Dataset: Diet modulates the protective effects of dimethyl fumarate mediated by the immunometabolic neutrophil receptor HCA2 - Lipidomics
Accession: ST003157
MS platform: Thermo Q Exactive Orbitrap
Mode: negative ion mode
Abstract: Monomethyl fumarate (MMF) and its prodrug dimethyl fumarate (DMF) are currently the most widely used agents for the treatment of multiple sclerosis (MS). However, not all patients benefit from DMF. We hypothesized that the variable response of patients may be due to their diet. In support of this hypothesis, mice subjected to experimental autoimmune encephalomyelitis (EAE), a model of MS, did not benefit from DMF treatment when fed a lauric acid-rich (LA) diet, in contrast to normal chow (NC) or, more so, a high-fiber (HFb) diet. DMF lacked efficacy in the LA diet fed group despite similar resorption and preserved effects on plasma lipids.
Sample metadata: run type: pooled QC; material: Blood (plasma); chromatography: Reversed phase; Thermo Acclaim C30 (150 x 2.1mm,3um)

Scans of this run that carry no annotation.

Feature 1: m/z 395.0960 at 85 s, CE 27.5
70.0047/47
71.9468/48
91.9758/112
215.0335/999
252.7174/51
367.1227/60

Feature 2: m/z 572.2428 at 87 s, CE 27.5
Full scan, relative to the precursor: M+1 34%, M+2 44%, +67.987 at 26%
91.9741/117
124.0082/43
179.0368/39
445.2480/45
514.2844/999
572.2404/292

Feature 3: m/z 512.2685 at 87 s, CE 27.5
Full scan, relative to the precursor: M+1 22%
56.9209/42
87.8886/20
91.9730/40
276.2988/23
476.2940/24
512.2692/999

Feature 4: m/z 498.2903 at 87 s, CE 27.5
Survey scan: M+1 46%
91.9763/25
116.0508/19
117.0068/21
259.2999/24
286.8866/19
466.4442/22
498.2895/999

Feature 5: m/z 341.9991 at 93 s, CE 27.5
91.9777/203
101.9259/215
102.9337/143
104.8785/145
156.9686/269
225.9873/165
254.0199/602
298.0103/999
298.0413/165
341.9998/551

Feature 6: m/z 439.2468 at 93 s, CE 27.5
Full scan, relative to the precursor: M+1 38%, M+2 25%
56.0775/576
73.0920/573
91.9725/999
91.9774/763
350.8131/668
406.1045/840

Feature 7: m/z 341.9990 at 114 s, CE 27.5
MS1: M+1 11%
84.9913/139
91.9742/250
101.9271/280
149.1683/157
186.8594/162
193.8265/159
243.9983/256
254.0216/509
298.0100/999
342.0018/530

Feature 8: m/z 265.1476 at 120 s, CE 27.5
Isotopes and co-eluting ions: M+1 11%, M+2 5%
96.9610/164
265.1482/999

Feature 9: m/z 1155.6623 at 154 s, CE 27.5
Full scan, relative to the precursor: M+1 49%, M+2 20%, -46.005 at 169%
91.9757/652
139.9874/195
186.9542/214
283.2425/250
303.2341/999
327.2333/407
528.3151/895
552.3081/679
622.9401/248
930.0797/210

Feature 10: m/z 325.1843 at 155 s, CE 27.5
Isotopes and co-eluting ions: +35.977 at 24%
81.9950/6
91.9758/17
112.9094/5
142.1269/5
183.0135/24
281.7080/6
325.1846/999

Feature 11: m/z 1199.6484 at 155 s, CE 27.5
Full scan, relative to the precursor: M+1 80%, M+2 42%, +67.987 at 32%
91.9717/387
91.9778/629
112.9869/999
271.0822/157
303.2330/173
396.3228/180
666.7738/170
873.1902/203
1109.2666/223
1181.9891/241

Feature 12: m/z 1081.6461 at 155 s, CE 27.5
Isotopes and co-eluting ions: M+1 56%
91.9764/532
99.9715/211
253.2187/811
266.7284/233
303.2333/999
342.1295/221
381.6737/259
478.2946/816
528.3155/684
547.0917/232

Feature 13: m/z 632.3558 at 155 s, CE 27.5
89.0251/999
91.9767/113
112.9872/40
303.2330/152
528.3116/39

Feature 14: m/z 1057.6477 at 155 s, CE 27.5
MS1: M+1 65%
91.9749/758
94.1136/126
241.9871/140
253.2180/880
279.2332/999
478.2938/869
504.3099/657
526.8209/131
926.7505/167

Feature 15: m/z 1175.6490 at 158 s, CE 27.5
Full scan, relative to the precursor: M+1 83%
91.9739/757
112.9872/999
303.2333/117
504.3094/159
907.2976/104

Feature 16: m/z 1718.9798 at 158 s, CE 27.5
180.2779/668
207.0601/599
290.5313/661
364.2070/782
449.8553/730
483.2039/788
488.3124/804
1015.8087/897
1314.6566/999

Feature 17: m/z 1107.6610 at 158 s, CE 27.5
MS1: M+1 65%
91.9732/73
224.0701/179
242.0796/61
259.2437/66
279.2332/999
303.2332/950
504.3102/838
528.3098/828

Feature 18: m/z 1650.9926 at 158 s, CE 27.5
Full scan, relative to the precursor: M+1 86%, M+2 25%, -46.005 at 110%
145.1794/88
156.3906/85
218.1712/97
262.1605/111
279.2328/605
303.2330/657
504.3099/539
528.3102/999
1047.5240/149
1230.3315/150

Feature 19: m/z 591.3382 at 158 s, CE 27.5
91.9728/228
91.9778/213
226.0761/260
260.2454/171
303.2324/457
304.2372/999
305.2406/809
306.2444/472
455.0564/148
531.3212/498

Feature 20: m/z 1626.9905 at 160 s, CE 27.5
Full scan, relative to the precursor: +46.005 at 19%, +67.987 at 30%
224.0704/105
279.2331/755
303.2332/322
380.9769/42
504.3103/999
528.3097/500
676.2325/51
875.6979/52
1308.2261/51
1438.4111/50

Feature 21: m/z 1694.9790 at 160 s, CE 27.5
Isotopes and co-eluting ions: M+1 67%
266.8661/710
279.2318/747
383.6451/708
401.5131/608
417.1192/775
435.9758/660
504.3083/776
727.1505/925
1279.7904/838
1657.9824/999

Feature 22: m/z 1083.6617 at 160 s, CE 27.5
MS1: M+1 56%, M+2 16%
224.0699/95
279.2332/999
504.3100/916

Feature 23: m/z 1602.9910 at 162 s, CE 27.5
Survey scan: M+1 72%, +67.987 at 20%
224.0698/49
279.2331/743
504.3100/999

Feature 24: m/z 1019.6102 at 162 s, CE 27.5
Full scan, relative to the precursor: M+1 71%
91.9765/208
196.0390/138
279.2328/212
303.2332/999
476.2767/91
500.2779/324
782.8679/46

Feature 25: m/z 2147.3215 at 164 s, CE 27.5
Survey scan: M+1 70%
214.2983/357
279.2335/700
504.3091/999
712.0186/430

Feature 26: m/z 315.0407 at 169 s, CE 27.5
65.0698/16
91.9764/45
101.8976/15
131.8698/18
141.0953/15
271.0529/98
289.0620/36
315.0420/999

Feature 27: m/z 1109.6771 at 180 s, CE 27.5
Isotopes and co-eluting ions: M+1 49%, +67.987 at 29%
91.9749/263
255.2332/999
329.2497/495
380.8250/179
417.4806/180
418.2235/188
480.3092/566
554.3250/596

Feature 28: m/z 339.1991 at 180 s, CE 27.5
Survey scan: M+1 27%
91.9743/27
183.0135/17
245.2711/8
292.9038/9
303.7297/8
339.2001/999

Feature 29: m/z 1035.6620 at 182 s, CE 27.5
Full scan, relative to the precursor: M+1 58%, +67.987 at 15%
224.0699/67
255.2334/956
480.3099/999

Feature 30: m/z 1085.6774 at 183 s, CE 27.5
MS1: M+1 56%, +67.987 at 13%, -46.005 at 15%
91.9761/267
224.0701/229
255.2333/863
305.2483/999
480.3098/835
530.3261/842
630.7772/110
719.5105/131
962.5566/101

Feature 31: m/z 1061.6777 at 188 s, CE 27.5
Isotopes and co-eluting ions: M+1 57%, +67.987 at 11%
91.9720/44
91.9784/50
224.0694/60
242.0807/40
255.2334/541
281.2490/999
480.3101/605
506.3260/432

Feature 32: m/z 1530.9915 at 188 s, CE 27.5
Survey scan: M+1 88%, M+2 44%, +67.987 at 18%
224.0704/54
255.2334/731
480.3101/999

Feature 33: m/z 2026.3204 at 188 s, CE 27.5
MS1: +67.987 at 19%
255.2333/564
256.2364/56
480.3103/999
481.3137/156

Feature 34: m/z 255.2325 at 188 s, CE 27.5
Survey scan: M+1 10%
91.9749/6
255.2336/999

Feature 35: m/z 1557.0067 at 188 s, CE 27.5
224.0706/97
255.2333/580
281.2492/495
479.7686/46
480.3101/999
480.3792/47
506.3231/341
522.7008/48
880.2484/54
890.8635/55

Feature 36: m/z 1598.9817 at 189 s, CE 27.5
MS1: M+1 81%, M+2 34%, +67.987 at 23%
112.9872/999
228.2519/80
255.2328/359
275.7430/96
374.2016/120
480.3127/471
563.7087/114
611.1835/122
953.5202/124
1064.9988/119

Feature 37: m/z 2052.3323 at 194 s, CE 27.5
224.0700/135
255.2334/491
281.2486/203
452.1602/117
480.3094/999
481.3131/118
506.3275/278
671.9202/124
986.9092/126
1971.2731/138

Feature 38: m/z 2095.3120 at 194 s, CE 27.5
213.8688/637
246.2620/646
255.2336/889
381.8965/681
392.6111/894
480.3158/796
1301.7332/999

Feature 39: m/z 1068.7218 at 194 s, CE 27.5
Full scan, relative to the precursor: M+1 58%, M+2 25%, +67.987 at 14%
91.9768/294
143.8841/57
169.1629/65
224.0705/151
255.2338/795
288.2930/833
338.6979/54
480.3103/966
513.3699/999
588.2580/62

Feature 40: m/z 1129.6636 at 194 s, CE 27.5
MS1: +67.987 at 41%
91.9726/75
91.9777/85
112.9872/999
255.2343/71
281.2490/71
368.7758/64
380.1698/74
426.3169/63
480.3112/110
506.3297/105

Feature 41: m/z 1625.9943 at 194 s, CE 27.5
112.9866/999
147.3197/472
237.0547/560
254.0512/705
311.1893/663
311.6831/675
326.3659/705
379.2138/679
660.5040/840
831.9550/914

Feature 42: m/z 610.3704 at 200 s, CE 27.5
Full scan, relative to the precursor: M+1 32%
89.0251/999
91.9736/69
281.2491/184
506.3244/65

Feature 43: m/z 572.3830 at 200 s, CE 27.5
91.9727/68
91.9781/78
222.9147/38
224.0702/116
236.7399/34
287.2866/999
498.3375/38
512.3643/300

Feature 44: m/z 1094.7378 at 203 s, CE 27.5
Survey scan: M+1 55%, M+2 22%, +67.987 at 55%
91.9751/378
224.0697/260
281.2486/612
288.2931/727
342.2910/185
506.3280/999
513.3669/759
642.3300/214
772.1606/189
808.7172/205

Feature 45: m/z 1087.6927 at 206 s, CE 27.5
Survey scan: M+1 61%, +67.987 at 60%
91.9733/95
91.9783/121
281.2485/815
506.3252/999

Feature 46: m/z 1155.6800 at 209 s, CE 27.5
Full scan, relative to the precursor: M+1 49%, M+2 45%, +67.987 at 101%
90.0699/136
91.9765/999
112.9868/291
182.9097/204
239.8846/156
976.2618/178
1076.3364/196

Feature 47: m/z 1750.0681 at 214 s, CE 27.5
127.5518/368
148.1087/430
155.1416/445
161.2864/360
201.1214/532
226.3379/474
261.7792/570
758.5291/756
1075.4625/719
1609.5995/999

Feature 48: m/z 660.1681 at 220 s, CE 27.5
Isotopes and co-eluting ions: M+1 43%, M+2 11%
66.9096/58
91.9734/77
498.1493/40
511.1603/293
525.1736/55
526.1832/295
540.1605/59
570.1707/518
602.1635/999
625.5161/44

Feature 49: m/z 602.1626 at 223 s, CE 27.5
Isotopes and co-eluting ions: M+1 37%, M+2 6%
64.9913/393
91.9728/950
91.9779/677
152.0887/576
202.9839/468
314.1123/561
325.2858/510
339.0797/535
396.8018/597
602.1623/999

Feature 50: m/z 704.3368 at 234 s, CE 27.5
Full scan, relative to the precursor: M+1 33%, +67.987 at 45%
67.0902/209
91.9729/364
91.9778/403
93.0179/230
112.9872/999
131.0872/215

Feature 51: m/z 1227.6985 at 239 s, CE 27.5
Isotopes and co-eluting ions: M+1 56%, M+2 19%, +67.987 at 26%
91.9721/162
91.9786/171
112.9871/999
119.1302/50
180.9745/53
585.4566/54
608.1423/54

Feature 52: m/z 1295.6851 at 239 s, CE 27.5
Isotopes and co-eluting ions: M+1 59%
91.9747/993
112.9873/999
184.8994/167
383.7857/169
465.5207/189
681.1303/233
1206.9700/236

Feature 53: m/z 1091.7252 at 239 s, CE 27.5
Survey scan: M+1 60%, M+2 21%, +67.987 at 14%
224.0700/80
283.2646/921
508.3413/999

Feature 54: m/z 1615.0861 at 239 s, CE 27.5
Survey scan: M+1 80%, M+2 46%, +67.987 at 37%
224.0707/50
283.2645/673
508.3413/999

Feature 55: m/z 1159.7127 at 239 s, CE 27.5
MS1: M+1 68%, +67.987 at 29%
91.9769/127
112.9873/999
283.2642/157
508.3406/143

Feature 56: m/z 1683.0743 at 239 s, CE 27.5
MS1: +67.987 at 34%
136.1272/60
169.3656/72
214.2045/86
283.2645/714
301.4292/97
493.6218/109
508.3415/999

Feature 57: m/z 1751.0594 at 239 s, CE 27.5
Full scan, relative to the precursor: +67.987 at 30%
175.8151/329
188.7173/341
283.2654/417
360.6581/419
421.7347/416
426.3315/439
508.3409/999
616.7825/415
707.9452/442
831.8618/518

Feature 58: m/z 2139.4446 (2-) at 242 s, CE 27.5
508.3416/999
509.3456/126
568.3622/86

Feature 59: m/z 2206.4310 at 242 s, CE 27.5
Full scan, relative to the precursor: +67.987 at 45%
165.7193/46
208.4766/47
224.0712/71
283.2646/535
284.2688/48
508.3411/999
509.3419/157
632.6736/65
826.5256/75

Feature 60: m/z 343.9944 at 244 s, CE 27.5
80.9065/112
91.9747/830
227.9831/239
245.9925/129
256.0161/512
300.0048/999
343.9948/635
